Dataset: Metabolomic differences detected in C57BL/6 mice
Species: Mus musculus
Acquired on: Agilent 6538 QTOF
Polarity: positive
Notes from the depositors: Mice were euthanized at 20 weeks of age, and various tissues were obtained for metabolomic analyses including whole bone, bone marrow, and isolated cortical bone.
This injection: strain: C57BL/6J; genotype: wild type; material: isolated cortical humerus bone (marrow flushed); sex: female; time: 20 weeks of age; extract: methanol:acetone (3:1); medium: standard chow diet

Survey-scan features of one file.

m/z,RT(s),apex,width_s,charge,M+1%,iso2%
744.611,232,1.5e3,8,-,-,-
126.089,232,1.5e3,11,-,-,-
229.149,233,9.9e3,23,-,-,-
248.866,233,9.6e3,15,-,-,-
264.839,233,8.8e3,14,-,-,-
184.089,233,7.7e3,18,-,-,-
697.292,233,5.0e3,10,-,-,-
681.323,233,4.9e3,11,1,36,-
266.840,233,4.6e3,18,-,-,-
250.862,233,4.2e3,15,-,-,-
671.292,233,3.5e3,10,-,-,-
687.263,233,3.2e3,10,-,-,-
217.097,233,2.0e3,12,-,-,-
660.648,233,1.6e3,5,-,-,-
796.621,233,1.5e3,5,-,-,-
586.716,233,1.5e3,7,-,-,-
904.505,233,1.4e3,10,-,-,-
122.923,234,1.1e4,16,-,-,-
218.170,234,8.3e3,25,-,-,-
242.922,234,4.2e3,11,-,-,-
234.891,234,3.7e3,16,-,-,-
450.739,234,2.3e3,19,-,-,-
432.766,234,2.3e3,8,-,-,-
226.948,234,2.2e3,12,-,-,-
274.870,234,2.2e3,12,-,-,-
444.793,234,1.7e3,5,-,-,-
458.771,234,1.6e3,10,-,-,-
802.571,234,1.6e3,12,-,-,-
460.770,234,1.6e3,11,-,-,-
248.142,234,1.6e3,12,-,-,-
476.747,234,1.5e3,12,-,-,-
712.657,234,1.5e3,7,-,-,-
208.152,234,1.5e3,23,-,-,-
780.643,234,1.4e3,8,-,-,-
453.157,236,3.0e3,15,-,-,-
328.053,236,3.0e3,10,-,-,-
139.910,236,2.7e3,16,-,-,-
318.660,236,2.3e3,10,-,-,-
111.091,236,2.2e3,10,-,-,-
158.092,236,2.1e3,45,-,-,-
369.425,236,1.9e3,18,-,-,-
174.015,236,1.8e3,20,-,-,-
124.920,236,1.8e3,10,-,-,-
770.619,236,1.6e3,8,-,-,-
306.072,237,3.7e3,15,-,-,-
198.125,237,2.9e3,45,-,-,-
178.154,237,1.4e3,8,-,-,-
345.061,239,9.1e3,7,-,-,-
329.087,239,6.1e3,5,-,-,-
209.983,239,5.7e3,7,-,-,-
333.931,239,5.0e3,5,-,-,-
249.970,239,2.6e3,5,-,-,-
319.953,239,2.6e3,5,-,-,-
292.208,239,2.0e3,10,-,-,-
225.985,239,1.9e3,5,-,-,-
610.352,240,9.0e3,12,2,68,-
304.116,240,6.5e3,11,-,-,-
608.369,240,4.4e3,11,-,-,-
320.090,240,3.9e3,11,-,-,-
115.048,240,3.7e3,16,-,-,-
342.070,240,3.0e3,8,-,-,-
653.330,240,1.8e3,8,-,-,-
339.009,241,1.1e4,20,-,-,-
626.324,241,9.6e3,12,1,41,-
323.033,241,7.0e3,15,-,-,-
396.966,241,5.4e3,5,-,-,-
412.936,241,4.8e3,4,-,-,-
1213.695,241,3.5e3,10,1,66,-
243.177,241,2.1e3,8,-,-,-
702.417,241,1.8e3,7,-,-,-
205.123,241,1.5e3,15,-,-,-
624.341,243,8.7e3,14,2,76,-
486.003,243,5.2e3,12,-,-,-
397.139,243,2.1e3,11,-,-,-
1209.716,243,1.8e3,8,-,-,-
194.161,243,1.6e3,14,-,-,-
390.912,244,8.1e3,26,-,-,-
529.094,244,4.8e3,8,-,-,-
285.124,244,4.0e3,8,-,-,-
470.028,244,3.7e3,14,-,-,-
613.836,244,2.6e3,18,-,-,-
819.387,244,2.6e3,7,-,-,-
894.939,244,2.2e3,7,-,-,-
629.811,244,2.0e3,25,-,-,-
753.950,244,2.0e3,10,-,-,-
376.930,244,1.9e3,5,-,-,-
815.966,244,1.9e3,5,-,-,-
1217.785,244,1.7e3,10,-,-,-
818.790,244,1.5e3,11,-,-,-
658.888,245,9.2e3,11,-,-,-
263.143,245,7.9e3,5,-,-,-
448.048,245,7.5e3,11,-,-,-
426.064,245,7.2e3,10,-,-,-
920.934,245,7.0e3,7,1,36,51
700.878,245,5.8e3,14,-,-,-
854.987,245,5.2e3,8,-,-,-
404.079,245,5.1e3,8,-,-,-
473.942,245,5.1e3,10,-,-,-
539.012,245,4.8e3,7,-,-,-
567.004,245,4.5e3,7,-,-,-
